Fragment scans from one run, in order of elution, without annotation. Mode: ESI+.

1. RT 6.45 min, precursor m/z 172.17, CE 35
(88.030;0.025) (88.972;0.015) (113.050;0.012) (126.024;0.017) (130.888;1.000) (148.879;0.029) (152.063;0.012) (155.068;0.054)

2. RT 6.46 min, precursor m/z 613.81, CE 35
(407.915;0.153) (534.318;1.000)

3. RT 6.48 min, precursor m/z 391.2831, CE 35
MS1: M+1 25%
(148.917;1.000) (150.037;0.222) (166.974;0.241) (260.820;0.218) (262.181;0.123) (278.932;0.409) (280.042;0.452) (333.889;0.020) (349.944;0.044) (354.064;0.053) (382.956;0.303)

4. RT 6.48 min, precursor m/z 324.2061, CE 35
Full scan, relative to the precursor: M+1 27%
(212.990;0.048) (226.078;0.034) (268.195;0.197) (269.306;1.000) (280.855;0.013) (310.096;0.020)

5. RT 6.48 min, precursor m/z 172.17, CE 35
(113.100;0.032) (120.019;0.013) (125.862;0.016) (130.881;1.000) (144.142;0.012) (150.889;0.039) (153.965;0.170) (154.882;0.014)

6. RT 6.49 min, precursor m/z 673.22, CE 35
(623.983;0.608) (627.153;1.000) (655.444;0.248)

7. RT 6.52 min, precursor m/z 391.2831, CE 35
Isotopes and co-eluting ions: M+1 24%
(148.874;0.985) (150.023;1.000) (167.080;0.286) (168.013;0.438) (261.811;0.399) (265.058;0.250) (292.086;0.241) (374.339;0.237)

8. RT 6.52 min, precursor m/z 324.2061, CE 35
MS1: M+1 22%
(241.066;0.013) (268.177;0.248) (269.200;1.000) (308.273;0.013)

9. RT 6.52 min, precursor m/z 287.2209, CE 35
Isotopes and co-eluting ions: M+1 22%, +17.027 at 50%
(109.114;0.135) (124.843;0.087) (163.150;0.064) (173.084;0.069) (175.035;0.602) (182.883;0.144) (184.937;0.078) (187.154;0.133) (188.082;0.119) (189.056;0.236) (198.960;0.673) (203.127;0.051) (215.138;0.114) (216.958;0.149) (222.910;0.334) (225.192;0.376) (229.280;0.191) (240.957;0.188) (242.001;0.038) (243.926;0.197) (245.958;0.812) (247.125;0.086) (260.875;0.243) (269.175;1.000) (270.184;0.244)

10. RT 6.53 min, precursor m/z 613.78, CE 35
(356.970;0.290) (499.703;0.103) (566.103;1.000) (567.948;0.809) (606.362;0.133)

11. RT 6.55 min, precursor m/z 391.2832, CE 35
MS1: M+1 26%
(148.945;1.000) (150.042;0.662) (166.938;0.390) (167.996;0.181) (194.148;0.026) (237.120;0.024) (256.891;0.052) (259.817;0.077) (262.198;0.059) (280.088;0.391) (346.212;0.084) (351.068;0.129) (363.679;0.024) (366.040;0.037) (373.984;0.020)

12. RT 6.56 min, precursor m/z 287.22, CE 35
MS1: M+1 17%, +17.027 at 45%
(94.956;0.161) (110.864;0.116) (124.932;0.143) (147.093;0.116) (154.119;0.190) (163.017;0.436) (175.033;1.000) (184.969;0.191) (189.131;0.444) (223.016;0.363) (224.992;0.309) (241.143;0.188) (242.275;0.410) (247.016;0.545) (248.892;0.219) (258.141;0.245)

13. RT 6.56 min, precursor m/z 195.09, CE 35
(88.953;0.019) (109.967;0.040) (132.942;0.018) (137.934;1.000) (139.085;0.031) (177.023;0.041) (180.936;0.033) (186.060;0.024)

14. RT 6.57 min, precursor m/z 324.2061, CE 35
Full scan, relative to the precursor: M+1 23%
(211.975;0.010) (213.200;0.024) (268.320;0.323) (269.193;1.000) (307.166;0.025)

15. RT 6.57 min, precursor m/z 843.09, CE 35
(674.148;0.174) (834.472;1.000)

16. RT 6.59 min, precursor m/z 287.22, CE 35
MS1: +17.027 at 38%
(118.966;0.817) (187.011;0.283) (191.505;0.714) (201.311;0.492) (224.891;1.000) (260.638;0.769) (269.356;0.153)

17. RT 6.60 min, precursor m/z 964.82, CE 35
(835.773;1.000)

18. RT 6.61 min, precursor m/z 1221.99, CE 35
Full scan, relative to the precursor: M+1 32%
(583.245;0.017) (655.031;0.023) (666.031;0.072) (778.137;0.108) (865.865;0.017) (867.111;0.040) (878.159;0.220) (890.127;0.095) (950.273;0.027) (978.010;0.218) (979.100;0.015) (989.987;0.589) (991.195;0.071) (1090.025;1.000) (1091.175;0.114)

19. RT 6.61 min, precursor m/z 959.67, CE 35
(322.058;1.000) (715.983;0.219) (939.717;0.417)

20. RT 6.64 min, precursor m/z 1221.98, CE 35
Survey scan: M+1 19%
(431.252;0.024) (514.163;0.021) (554.065;0.069) (654.214;0.022) (654.947;0.025) (746.293;0.061) (754.758;0.035) (767.349;0.026) (774.072;0.020) (777.894;0.072) (796.166;0.026) (857.949;0.014) (870.301;0.034) (876.186;0.012) (877.953;0.288) (879.073;0.038) (890.199;0.074) (898.922;0.017) (958.214;0.021) (970.048;0.039) (978.162;0.158) (979.138;0.053) (990.101;0.311) (991.187;0.114) (999.102;0.020) (1070.453;0.074) (1089.965;1.000) (1091.135;0.235) (1108.082;0.031) (1141.741;0.060) (1189.836;0.041) (1202.184;0.020)

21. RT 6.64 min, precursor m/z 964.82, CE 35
(351.032;0.198) (884.601;0.238) (893.561;0.518) (917.908;0.342) (921.727;0.175) (937.396;0.282) (946.001;0.376) (947.017;0.185) (952.895;1.000)

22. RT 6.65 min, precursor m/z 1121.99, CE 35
(566.147;0.067) (566.941;0.020) (599.307;0.013) (655.084;0.011) (657.975;0.068) (667.281;0.025) (668.092;0.032) (677.985;0.021) (758.330;0.106) (766.205;0.020) (767.215;0.094) (777.923;0.224) (779.096;0.078) (790.036;0.126) (856.201;0.055) (857.688;0.055) (870.178;0.065) (878.053;0.350) (879.059;0.103) (890.116;0.706) (891.135;0.089) (990.108;1.000) (991.148;0.231) (1017.311;0.032) (1102.078;0.053)

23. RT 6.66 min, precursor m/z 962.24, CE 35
(827.533;0.472) (899.047;1.000)

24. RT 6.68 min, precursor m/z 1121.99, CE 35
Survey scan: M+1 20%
(601.087;0.242) (666.271;0.077) (678.142;0.299) (687.106;0.047) (765.907;0.028) (790.110;0.302) (798.987;0.142) (890.356;0.128) (990.113;1.000)

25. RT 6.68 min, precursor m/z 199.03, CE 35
(69.046;0.058) (72.010;0.011) (80.980;0.058) (82.971;0.146) (83.935;0.047) (84.982;0.024) (92.972;0.023) (94.924;0.034) (97.031;0.099) (98.027;0.025) (98.982;0.020) (100.048;0.020) (106.979;0.093) (108.895;0.015) (109.896;0.014) (110.866;0.160) (111.989;0.019) (114.156;0.042) (119.859;0.012) (120.943;0.065) (122.138;0.023) (125.122;0.059) (127.982;0.036) (134.997;0.063) (138.042;0.067) (141.077;0.035) (157.987;1.000) (163.020;0.021) (175.888;0.019) (180.013;0.026) (180.966;0.122)

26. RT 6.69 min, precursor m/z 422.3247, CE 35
(149.031;0.028) (256.322;0.018) (376.158;0.023) (378.000;0.034) (380.970;0.095) (391.101;1.000) (404.104;0.037) (408.300;0.050)

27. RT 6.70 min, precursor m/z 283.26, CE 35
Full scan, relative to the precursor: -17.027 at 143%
(95.018;0.054) (107.051;0.095) (109.109;0.102) (120.944;0.017) (123.075;0.037) (134.967;0.152) (137.072;0.044) (139.052;0.085) (142.918;0.031) (146.900;0.035) (149.095;0.019) (162.943;0.030) (165.064;0.021) (169.173;0.037) (191.134;0.046) (195.205;0.026) (205.823;0.029) (207.085;0.055) (213.254;0.089) (219.133;0.033) (236.734;0.082) (241.058;0.044) (241.917;0.500) (247.218;0.824) (251.011;0.038) (260.709;0.045) (265.148;1.000) (265.757;0.010) (267.060;0.023)

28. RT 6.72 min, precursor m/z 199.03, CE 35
(71.884;0.011) (81.092;0.027) (85.972;0.025) (93.013;0.016) (94.954;0.036) (97.006;0.101) (99.936;0.023) (107.043;0.099) (111.127;0.071) (112.152;0.021) (120.997;0.083) (122.138;0.015) (123.942;0.025) (125.050;0.013) (135.152;0.032) (153.188;0.037) (157.913;1.000) (163.202;0.074) (174.911;0.015) (180.218;0.048) (181.192;0.113)

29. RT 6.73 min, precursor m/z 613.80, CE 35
(571.783;1.000)

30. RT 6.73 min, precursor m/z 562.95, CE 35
(503.951;0.365) (538.747;0.168) (539.523;0.062) (541.071;0.477) (545.391;0.556) (554.106;0.393) (554.922;1.000)

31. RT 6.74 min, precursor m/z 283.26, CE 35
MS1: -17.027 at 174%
(80.948;0.023) (107.001;0.052) (109.011;0.073) (129.067;0.092) (135.181;0.049) (163.070;0.167) (171.101;0.049) (177.069;0.049) (182.956;0.023) (185.143;0.052) (195.096;0.046) (206.982;0.069) (209.094;0.030) (220.933;0.029) (237.235;0.104) (241.271;0.335) (241.935;0.436) (260.152;0.020) (265.170;1.000)

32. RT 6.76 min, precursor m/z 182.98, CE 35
(141.951;1.000) (159.676;0.019)

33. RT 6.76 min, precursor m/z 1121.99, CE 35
(495.327;0.031) (512.196;0.087) (666.311;0.075) (674.655;0.023) (676.028;0.031) (729.237;0.048) (746.323;0.105) (767.199;0.011) (778.257;0.149) (779.430;0.039) (859.047;0.052) (878.103;0.145) (889.945;0.398) (891.234;0.143) (990.154;1.000) (991.381;0.290)

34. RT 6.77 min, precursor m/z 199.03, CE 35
(74.068;0.025) (78.890;0.036) (82.889;0.068) (86.027;0.053) (87.934;0.011) (91.004;0.018) (92.979;0.010) (95.061;0.020) (97.020;0.171) (99.078;0.035) (100.050;0.014) (107.111;0.065) (107.977;0.020) (108.941;0.078) (111.014;0.189) (114.059;0.017) (125.150;0.053) (127.898;0.140) (134.917;0.023) (158.003;1.000) (163.140;0.045) (178.083;0.018) (181.121;0.244) (182.057;0.018)

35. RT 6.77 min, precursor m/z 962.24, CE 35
(274.917;0.420) (835.939;0.502) (927.371;0.769) (943.927;1.000) (956.856;0.133)

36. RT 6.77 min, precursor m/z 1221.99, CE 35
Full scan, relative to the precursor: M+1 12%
(454.299;0.019) (533.993;0.019) (542.202;0.011) (554.546;0.011) (655.167;0.019) (666.215;0.048) (675.153;0.033) (766.125;0.031) (767.080;0.013) (778.125;0.141) (779.029;0.012) (876.207;0.011) (878.167;0.286) (879.241;0.057) (890.100;0.076) (908.107;0.015) (957.967;0.052) (978.044;0.381) (979.137;0.041) (990.145;0.758) (991.034;0.058) (1044.468;0.017) (1069.714;0.042) (1090.084;1.000) (1091.137;0.125) (1157.749;0.025) (1199.148;0.022)

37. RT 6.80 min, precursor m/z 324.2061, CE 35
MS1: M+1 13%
(212.164;0.028) (268.171;1.000)

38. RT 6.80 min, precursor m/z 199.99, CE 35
(158.938;1.000) (177.209;0.010)

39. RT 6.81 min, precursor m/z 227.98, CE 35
(186.928;1.000) (210.210;0.014)

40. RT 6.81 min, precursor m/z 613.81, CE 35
(486.125;0.280) (583.716;1.000)

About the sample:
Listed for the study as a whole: food metagenome, blank sample
Instrument: LTQ-FT (Thermo Fisher Scientific)
Run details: food: Honey; organism: food metagenome
Data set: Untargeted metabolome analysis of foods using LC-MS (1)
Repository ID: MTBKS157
